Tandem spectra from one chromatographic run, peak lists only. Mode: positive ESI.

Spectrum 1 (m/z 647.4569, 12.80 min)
Product m/z    RA
-----------------------------
140.109        17
149.063        11
167.064        11
190.121        9
193.047        11
286.154        10
347.179        8
349.125        14
367.140        10
378.225        9
405.192        18
423.202        111
424.200        37
425.224        8
461.253        21
475.313        9
479.267        8
535.326        297
536.329        84
537.329        18
589.441        9
591.391        18
592.388        16
644.451        10
644.575        10
645.498        22
645.606        18
647.452        999

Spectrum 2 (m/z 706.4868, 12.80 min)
Product m/z    RA
-----------------------------
107.088        18
125.136        15
146.115        28
151.147        19
236.129        16
322.150        17
358.196        15
358.424        19
378.171        23
396.192        375
397.199        73
398.189        129
399.193        41
400.201        18
453.334        19
466.094        17
644.520        17
659.537        24
664.557        19
688.467        17
702.667        16
703.505        41
703.603        25
703.685        14
704.509        56
704.638        22
704.699        28
706.480        999

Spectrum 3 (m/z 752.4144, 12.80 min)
Product m/z    RA
-----------------------------
181.046        27
690.483        45
692.531        64
693.354        40
693.521        23
694.352        26
694.524        32
695.338        32
709.382        999
710.386        676
711.383        635
712.383        293
713.386        74
749.531        33
750.509        125

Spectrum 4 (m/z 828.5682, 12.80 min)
Product m/z    RA
-----------------------------
146.119        210
242.154        125
258.156        82
260.167        81
277.105        149
288.159        162
290.106        80
295.119        319
306.173        83
316.154        151
334.163        274
350.159        90
352.183        104
381.152        86
477.323        107
576.359        102
658.428        152
719.474        389
720.474        202
768.541        120
770.554        254
771.557        195
772.556        122
773.524        79
812.557        88
824.538        87
825.601        225
828.560        999

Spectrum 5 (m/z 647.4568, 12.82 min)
Product m/z    RA
-----------------------------
121.104        8
139.072        9
167.069        9
181.052        8
195.069        12
208.066        8
213.075        51
350.132        13
350.162        10
365.199        11
405.189        17
423.199        61
424.203        25
425.216        16
461.251        8
479.260        21
535.323        198
536.328        111
536.403        10
537.336        75
538.332        19
591.390        12
644.454        17
644.493        13
645.456        14
645.499        24
645.579        12
647.451        999

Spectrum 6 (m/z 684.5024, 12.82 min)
Product m/z    RA
-----------------------------
140.107        156
149.128        95
172.134        105
190.146        220
214.145        141
221.086        107
225.047        136
239.097        175
281.057        106
293.289        128
299.064        104
341.018        210
343.015        100
355.072        156
356.200        232
359.031        289
374.210        582
375.215        175
376.207        213
396.195        129
398.187        269
429.090        324
430.095        134
431.087        156
681.467        240
681.560        107
682.464        211
684.494        999

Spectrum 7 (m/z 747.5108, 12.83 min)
Product m/z    RA
-----------------------------
122.098        91
146.119        50
223.092        59
233.084        56
251.093        376
317.173        38
463.228        40
575.353        91
627.460        41
632.411        67
632.499        40
635.382        58
653.321        42
654.337        35
687.483        111
688.468        38
688.518        44
692.530        100
693.342        36
709.381        999
710.385        424
711.381        198
712.387        53
743.533        74
744.534        262
745.474        41
745.546        190
747.503        971

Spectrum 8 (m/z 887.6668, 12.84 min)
Product m/z    RA
-----------------------------
216.146        63
249.167        68
335.246        57
531.238        82
533.257        66
549.243        116
575.270        87
576.263        108
591.257        104
591.584        65
592.255        73
593.265        165
606.289        70
606.369        44
607.262        104
609.274        95
609.326        79
611.291        46
664.410        60
775.525        82
776.526        45
777.522        45
871.525        79
883.570        99
884.594        57
885.552        232
885.664        108
887.664        999

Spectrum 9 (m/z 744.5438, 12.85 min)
Product m/z    RA
-----------------------------
146.116        68
161.095        89
177.091        76
205.085        230
206.088        66
207.103        89
207.134        69
223.095        192
233.081        193
244.130        58
251.091        999
252.098        112
269.104        398
381.232        83
402.256        59
463.232        109
572.393        67
575.358        177
576.358        88
630.395        92
632.414        75
635.373        160
687.481        308
688.483        202
709.380        83
741.651        73
742.524        367
744.536        421

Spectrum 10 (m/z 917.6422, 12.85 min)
Product m/z    RA
-----------------------------
287.095        105
305.104        105
333.102        88
351.109        227
506.268        118
535.270        154
536.250        129
563.264        152
564.274        125
575.273        87
578.289        164
579.292        101
583.214        127
604.273        118
609.266        87
625.227        256
626.221        207
627.222        101
642.224        129
643.231        543
644.234        94
857.608        119
903.502        93
913.645        106
914.598        140
914.666        114
915.616        197
917.633        999

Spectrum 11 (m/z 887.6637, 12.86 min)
Product m/z    RA
-----------------------------
140.104        94
313.210        94
531.240        180
532.240        88
534.285        86
536.246        79
547.277        130
548.237        75
549.256        109
550.270        73
559.228        157
560.239        99
575.263        170
576.269        107
591.256        281
592.258        150
606.258        118
607.261        112
608.266        85
609.274        256
610.256        153
775.536        160
776.545        82
777.527        82
885.466        89
885.555        397
885.722        108
887.660        999

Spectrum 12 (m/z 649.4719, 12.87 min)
Product m/z    RA
-----------------------------
139.075        73
140.109        49
149.058        35
161.131        38
167.070        92
177.054        66
195.065        133
213.076        341
214.078        48
231.097        38
363.178        35
423.198        57
425.214        43
475.296        36
477.321        145
478.325        81
535.323        170
536.334        94
537.337        150
538.347        55
589.447        181
590.448        46
591.445        43
607.482        34
646.485        76
647.275        40
647.447        609
649.466        999

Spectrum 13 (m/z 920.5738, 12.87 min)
Product m/z    RA
-----------------------------
259.097        224
305.102        221
311.114        233
351.108        157
477.267        157
491.238        179
492.250        167
519.277        154
535.275        280
563.265        307
564.271        188
565.202        217
578.293        245
583.215        238
604.264        239
622.270        161
625.221        710
626.220        389
627.225        502
641.299        157
642.219        489
643.230        757
644.238        528
645.231        244
857.600        185
917.633        814
918.637        632
920.565        999

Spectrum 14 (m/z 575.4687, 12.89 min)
Product m/z    RA
-----------------------------
111.070        91
149.129        115
196.069        83
215.141        83
259.169        152
260.172        54
322.309        64
415.194        86
517.425        55
552.526        82
560.540        82
572.391        103
572.508        86
573.402        164
573.445        147
573.501        172
575.462        999

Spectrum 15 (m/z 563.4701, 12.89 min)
Product m/z    RA
-----------------------------
95.088         40
97.063         32
109.101        30
121.102        102
149.137        35
151.076        36
153.093        47
159.117        32
165.091        28
183.069        43
282.277        35
283.283        36
306.325        29
310.320        36
473.433        59
517.454        107
518.453        31
560.382        56
560.504        37
561.328        43
561.400        124
561.457        144
561.494        106
563.463        999

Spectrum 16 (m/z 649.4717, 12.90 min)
Product m/z    RA
-----------------------------
106.078        52
122.094        54
155.106        50
165.151        57
167.076        52
193.047        62
211.062        108
213.074        228
251.053        52
262.255        50
305.165        70
306.181        70
311.071        50
362.262        60
405.202        44
407.198        50
423.194        155
477.313        119
481.280        53
535.327        132
536.322        69
589.442        110
632.612        51
646.491        55
646.538        57
647.447        999
647.560        90
647.932        56

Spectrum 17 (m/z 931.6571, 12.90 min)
Product m/z    RA
-----------------------------
122.095        143
259.097        135
280.164        69
290.169        89
305.099        156
323.113        249
324.115        76
326.176        75
344.186        135
346.186        66
372.178        152
373.174        79
390.190        139
391.197        73
408.202        95
696.445        61
756.545        64
868.594        61
868.641        94
868.658        79
871.622        114
872.618        72
927.676        173
928.609        999
928.682        666
929.615        596
929.678        402
931.648        912

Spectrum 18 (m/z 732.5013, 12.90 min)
Product m/z    RA
-----------------------------
122.098        60
146.118        105
191.189        60
208.134        111
221.074        57
225.154        81
250.143        127
293.171        157
294.175        73
296.224        93
312.168        65
313.079        62
322.163        58
392.216        57
396.191        722
397.200        98
398.189        70
399.190        63
429.286        54
446.254        87
463.314        58
717.526        61
728.512        62
729.379        57
729.532        100
729.701        59
730.525        466
732.496        999

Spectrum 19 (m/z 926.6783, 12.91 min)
Product m/z    RA
-----------------------------
122.100        132
305.101        174
323.114        293
326.171        246
327.177        135
344.188        211
345.177        136
354.165        146
372.182        227
390.190        257
583.212        172
584.211        184
585.262        147
627.216        159
629.241        133
644.225        186
645.231        181
646.224        142
867.642        119
868.598        175
871.628        240
922.004        156
922.525        272
923.525        402
923.658        142
924.529        259
924.655        214
926.671        999

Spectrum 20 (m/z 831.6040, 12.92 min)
Product m/z    RA
-----------------------------
75.965         123
221.079        178
239.090        174
259.095        221
267.084        198
277.106        151
285.090        121
295.116        408
346.165        166
374.164        181
397.212        132
508.391        134
535.464        144
553.281        147
607.348        247
608.346        149
645.397        123
661.446        164
713.488        134
719.468        999
720.469        589
721.477        213
771.567        162
773.525        151
773.567        155
828.549        317
828.652        193
829.578        644

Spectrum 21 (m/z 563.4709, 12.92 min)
Product m/z    RA
-----------------------------
109.100        310
179.145        449
283.265        457
309.332        372
310.307        573
517.451        488
519.477        302
547.461        294
560.388        666
560.501        519
561.399        999
561.501        635

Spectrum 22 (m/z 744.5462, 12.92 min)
Product m/z    RA
-----------------------------
146.116        148
187.073        130
189.088        197
205.086        422
223.095        298
233.080        601
234.080        157
251.090        931
252.093        226
269.102        999
270.108        150
288.120        121
305.167        202
308.150        292
460.270        141
463.225        146
515.331        277
516.338        135
572.393        309
575.351        338
576.360        158
627.454        146
632.412        137
684.516        164
685.514        224
687.477        700
688.481        197
742.526        387

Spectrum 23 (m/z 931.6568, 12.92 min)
Product m/z    RA
-----------------------------
163.074        45
259.096        77
277.109        67
298.175        52
305.098        139
306.110        52
308.165        55
316.149        51
323.110        123
324.111        158
344.178        83
354.161        46
372.178        177
390.185        141
535.466        72
655.304        62
759.500        55
808.553        50
819.523        56
868.591        84
871.619        131
872.621        59
927.667        88
928.605        437
928.680        384
929.610        376
929.668        323
931.645        999

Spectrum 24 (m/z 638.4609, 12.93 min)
Product m/z    RA
-----------------------------
59.073         78
107.082        64
122.095        130
123.079        55
130.161        84
140.106        999
142.116        78
158.112        96
167.107        68
291.230        55
341.289        78
342.179        197
343.183        194
344.178        57
345.179        51
356.265        78
357.206        68
360.194        112
535.465        159
567.396        67
595.490        99
599.517        90
634.500        52
635.408        91
635.515        91
635.580        59
636.542        95
636.628        72

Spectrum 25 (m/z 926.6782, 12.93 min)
Product m/z    RA
-----------------------------
122.094        150
175.991        119
259.095        121
280.177        147
305.103        190
323.111        420
326.176        298
327.174        124
372.176        284
390.190        158
408.211        135
535.469        308
583.215        130
628.229        124
644.231        127
645.230        230
756.457        208
756.537        153
869.614        121
870.610        185
871.625        135
922.526        195
923.523        375
923.627        193
924.525        301
924.583        177
924.643        156
926.666        999

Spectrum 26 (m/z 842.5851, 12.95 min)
Product m/z    RA
-----------------------------
146.120        77
254.153        83
272.168        105
282.144        62
284.164        63
300.160        75
310.143        88
318.167        213
319.176        79
333.130        69
346.164        373
347.173        88
364.176        176
366.183        56
492.203        78
498.279        80
503.250        145
504.253        121
535.472        77
565.242        268
566.242        192
730.449        77
782.555        182
838.618        57
839.615        72
840.512        68
840.598        78
842.573        999

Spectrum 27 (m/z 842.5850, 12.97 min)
Product m/z    RA
-----------------------------
158.123        50
200.106        46
249.191        50
282.147        77
300.159        141
310.140        62
318.169        132
318.210        50
328.153        87
329.157        66
346.164        198
347.163        91
364.181        59
386.158        63
446.185        50
503.247        138
504.243        79
558.300        54
565.240        190
566.244        123
610.394        57
670.424        84
722.535        58
731.436        48
782.550        119
782.674        48
783.549        68
842.575        999

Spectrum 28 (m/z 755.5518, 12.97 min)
Product m/z    RA
-----------------------------
146.117        25
169.052        30
285.100        24
301.074        34
325.096        36
344.969        23
381.152        27
501.320        25
543.442        41
585.416        34
711.377        39
712.387        27
751.465        41
751.572        24
752.484        40
752.586        36
752.705        25
752.771        26
753.543        60
753.706        32
755.543        999

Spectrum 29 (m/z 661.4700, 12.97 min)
Product m/z    RA
-----------------------------
121.069        43
151.128        42
197.080        56
207.065        28
225.079        49
225.167        34
377.200        55
393.319        28
437.217        97
438.213        31
439.226        29
489.317        71
549.338        214
550.354        79
601.435        26
602.474        33
642.541        30
658.466        53
658.599        39
659.464        91
659.515        90
661.464        999

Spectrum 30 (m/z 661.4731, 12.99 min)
Product m/z    RA
-----------------------------
140.109        29
151.074        33
179.069        30
180.069        25
189.051        27
197.082        37
198.087        29
207.065        54
225.075        163
226.081        25
265.063        44
377.195        35
419.200        34
437.214        100
438.217        31
489.319        63
546.375        22
549.339        222
550.341        52
551.340        25
601.440        41
602.448        28
603.445        18
658.481        19
658.520        39
659.471        67
659.609        30
661.465        999

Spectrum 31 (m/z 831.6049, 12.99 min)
Product m/z    RA
-----------------------------
115.038        25
139.079        26
221.076        38
231.099        25
239.118        23
259.097        30
267.083        59
277.106        34
285.101        29
295.121        33
296.124        32
394.187        40
496.220        23
607.336        26
608.342        28
661.467        30
719.467        121
720.477        49
721.473        46
768.548        24
771.567        22
773.533        27
773.579        39
774.584        22
776.526        29
828.552        58
829.588        86
831.594        999

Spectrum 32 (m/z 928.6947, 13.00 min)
Product m/z    RA
-----------------------------
122.096        126
146.120        109
277.105        110
287.106        102
305.100        190
306.101        113
323.112        494
324.112        106
341.122        90
354.160        98
362.159        151
372.179        220
435.231        94
501.314        90
535.454        107
645.236        91
735.509        95
757.541        126
816.579        95
819.515        121
868.642        115
869.665        147
871.624        110
925.526        187
925.612        135
925.788        105
926.668        533
928.684        999

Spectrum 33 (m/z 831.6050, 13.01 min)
Product m/z    RA
-----------------------------
154.092        17
203.146        19
239.085        26
259.093        24
267.082        56
268.092        18
277.104        25
285.093        59
295.114        28
296.113        23
303.107        20
332.154        22
346.162        19
590.334        17
607.344        30
608.340        18
645.398        26
661.474        31
662.457        27
663.406        19
719.467        128
720.474        50
721.480        33
773.594        33
775.524        20
828.582        37
829.579        56
831.593        999

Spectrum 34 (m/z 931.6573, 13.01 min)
Product m/z    RA
-----------------------------
63.908         45
231.101        52
259.099        53
277.106        58
305.104        123
323.112        179
324.119        77
344.147        47
362.158        81
372.173        50
380.166        42
390.187        41
501.316        45
645.422        47
655.164        49
759.514        62
760.511        62
761.516        47
811.614        40
817.564        41
868.655        54
869.652        86
871.619        153
873.629        54
927.677        74
928.680        458
929.683        388
931.646        999

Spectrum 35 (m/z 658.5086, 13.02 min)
Product m/z    RA
-----------------------------
133.063        104
161.059        270
179.070        213
189.054        130
197.081        65
207.064        297
225.075        999
226.080        144
243.084        88
355.214        70
377.194        186
378.206        79
432.234        86
434.249        51
437.213        171
467.339        86
489.318        354
490.318        99
544.360        98
546.376        101
547.380        72
549.340        439
550.346        114
601.441        374
602.442        125
655.518        79
656.487        242
658.500        452

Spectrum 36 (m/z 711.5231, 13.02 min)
Product m/z    RA
-----------------------------
109.106        32
122.093        69
136.111        27
146.119        47
158.115        33
207.061        34
225.079        27
264.118        41
282.289        32
299.243        32
328.159        32
374.209        26
377.210        30
396.184        35
418.302        27
430.262        25
474.415        74
599.384        35
707.512        35
707.571        50
708.494        79
708.544        59
709.461        31
709.501        46
709.541        41
709.651        35
709.743        40
711.514        999

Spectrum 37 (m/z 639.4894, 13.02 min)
Product m/z    RA
-----------------------------
115.120        77
140.108        175
145.105        73
161.058        165
163.078        78
168.105        71
179.071        92
207.064        150
215.188        74
225.075        999
226.077        218
236.130        76
243.085        272
244.090        97
324.215        72
337.203        96
342.183        77
354.409        72
355.209        369
356.211        212
360.201        63
467.338        248
468.344        88
606.489        78
636.446        81
636.515        97
637.484        142
637.538        88

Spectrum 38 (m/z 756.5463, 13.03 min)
Product m/z    RA
-----------------------------
122.095        112
149.044        75
221.090        78
225.040        62
256.128        68
265.109        69
274.145        80
281.051        70
299.057        83
300.104        58
302.145        86
306.139        61
317.171        73
320.150        332
320.202        60
321.158        89
359.034        71
472.268        68
503.114        143
504.387        71
584.391        163
585.392        66
644.408        86
696.510        102
753.557        77
754.486        85
754.552        65
756.537        999

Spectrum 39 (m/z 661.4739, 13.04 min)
Product m/z    RA
-----------------------------
133.064        18
161.060        69
179.071        89
189.056        39
197.082        17
207.068        146
208.070        14
225.078        460
226.081        51
243.086        22
377.196        91
378.199        22
403.281        12
437.217        54
438.222        17
489.321        203
490.323        70
491.329        19
546.375        25
547.376        13
549.342        117
550.346        35
601.445        209
602.447        61
603.455        15
658.503        85
659.505        51
661.468        999

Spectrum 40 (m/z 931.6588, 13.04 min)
Product m/z    RA
-----------------------------
259.098        46
261.113        26
287.091        27
293.176        26
295.132        36
305.103        96
316.156        26
323.113        246
324.116        54
341.121        27
362.165        58
504.246        37
587.356        33
651.274        33
757.545        40
759.502        28
857.535        27
868.662        45
869.655        31
870.641        36
871.633        105
872.626        46
927.666        54
928.173        31
928.687        438
929.546        28
929.690        403
931.651        999

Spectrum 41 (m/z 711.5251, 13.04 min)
Product m/z    RA
-----------------------------
77.965         31
118.125        32
140.104        40
158.113        34
158.136        32
159.120        43
190.146        23
225.078        30
264.116        48
356.198        22
374.210        39
376.210        34
392.223        21
396.191        47
421.349        30
453.330        24
474.412        49
559.449        29
707.536        36
707.633        21
708.491        61
708.534        50
708.742        32
709.493        54
709.559        37
709.625        25
709.709        66
711.519        999

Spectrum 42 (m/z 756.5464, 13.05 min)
Product m/z    RA
-----------------------------
118.123        28
122.097        28
246.151        50
256.133        43
258.153        26
274.146        75
284.128        23
292.153        28
299.061        40
302.135        58
303.139        24
320.150        210
321.157        103
322.151        28
472.263        57
473.275        41
584.389        130
585.398        26
644.416        147
696.513        107
697.527        51
698.520        33
752.539        22
753.560        26
754.515        30
754.609        30
754.748        27
756.540        999

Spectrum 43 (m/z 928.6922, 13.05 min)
Product m/z    RA
-----------------------------
122.097        89
231.102        74
259.097        115
277.110        84
305.104        390
306.102        76
316.153        144
323.113        542
324.112        107
344.152        72
372.175        85
503.258        92
565.368        155
651.280        138
675.484        70
760.514        87
761.493        68
814.403        84
866.648        67
868.668        140
869.671        101
871.629        192
872.630        218
924.526        83
925.551        78
926.607        86
926.673        336
928.686        999

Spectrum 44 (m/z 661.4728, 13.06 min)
Product m/z    RA
-----------------------------
133.064        24
161.060        80
179.071        96
180.071        17
189.056        36
197.079        21
207.066        144
208.069        26
225.076        480
226.080        48
243.085        25
377.193        101
378.191        27
434.251        25
437.217        37
489.319        219
490.320        49
546.377        53
547.379        34
549.341        99
550.344        42
551.346        33
601.442        176
602.446        69
603.450        16
658.502        176
659.505        104
661.466        999

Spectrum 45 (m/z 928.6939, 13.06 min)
Product m/z    RA
-----------------------------
259.098        79
277.109        58
279.140        57
287.093        77
305.103        309
306.102        96
316.168        58
323.112        450
324.112        62
341.123        62
363.163        108
380.170        59
535.228        57
608.267        62
647.230        58
650.292        72
651.279        94
756.544        69
817.552        85
819.519        67
868.663        73
869.663        67
871.625        130
872.635        129
924.541        58
925.561        89
926.664        330
928.685        999

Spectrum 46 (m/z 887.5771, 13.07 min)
Product m/z    RA
-----------------------------
146.116        110
503.243        189
516.242        95
531.240        315
532.250        155
548.241        232
549.249        277
550.246        106
559.227        277
560.240        126
576.232        92
591.260        953
591.338        75
592.259        256
593.263        162
594.276        106
607.261        79
608.263        132
609.270        351
610.270        237
775.533        73
869.542        121
869.560        73
870.567        141
884.535        93
885.505        73
885.648        203
887.567        999

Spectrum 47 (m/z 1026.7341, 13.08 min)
Product m/z    RA
-----------------------------
308.168        291
326.166        224
336.164        149
354.169        338
372.185        153
382.181        153
390.193        358
400.178        397
400.254        185
401.200        350
418.184        515
811.022        224
854.569        185
914.570        157
966.704        999
967.691        775
969.698        149
1022.591       197
1022.655       240
1023.752       307

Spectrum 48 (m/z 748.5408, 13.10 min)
Product m/z    RA
-----------------------------
122.097        336
146.118        671
182.081        224
228.087        245
233.080        481
246.101        232
251.091        679
256.132        489
269.101        356
274.144        491
302.138        267
320.149        734
340.207        236
442.281        206
554.404        254
575.357        236
576.385        308
577.387        199
688.512        743
689.515        263
709.380        999
710.381        522
711.379        344
745.546        258
746.518        209
746.556        278
746.746        206
748.533        770

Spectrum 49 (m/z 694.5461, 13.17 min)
Product m/z    RA
-----------------------------
60.957         51
105.069        189
109.100        47
167.106        35
260.235        40
312.299        43
414.296        167
414.332        62
415.305        40
426.299        775
427.301        406
428.307        53
455.318        50
488.396        44
514.392        51
620.487        35
622.520        47
636.527        35
651.543        54
662.512        81
663.513        136
691.456        164
691.533        88
692.474        109
692.608        53
692.711        104
692.969        38
694.537        999

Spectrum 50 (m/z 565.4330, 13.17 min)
Product m/z    RA
-----------------------------
186.133        532
282.277        348
310.304        999
562.401        550
562.472        761
563.427        541
563.461        633

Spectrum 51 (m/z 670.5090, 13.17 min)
Product m/z    RA
-----------------------------
122.097        109
171.928        83
177.086        64
193.118        76
261.223        58
298.139        72
312.302        72
316.112        86
334.124        65
337.231        113
374.211        57
392.221        114
428.235        53
446.243        184
447.252        94
448.252        52
497.375        97
558.374        352
559.378        192
629.376        141
630.376        129
635.476        77
653.528        75
667.494        84
668.459        106
668.569        118
670.500        999

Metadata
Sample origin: Cyanobacteria
Mass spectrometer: maXis
Preparation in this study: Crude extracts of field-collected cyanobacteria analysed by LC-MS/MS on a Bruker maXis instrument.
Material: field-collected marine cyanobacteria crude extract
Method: maXis LC-MS/MS
Data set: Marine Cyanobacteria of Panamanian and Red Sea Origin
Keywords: cyanobacteria
Accession: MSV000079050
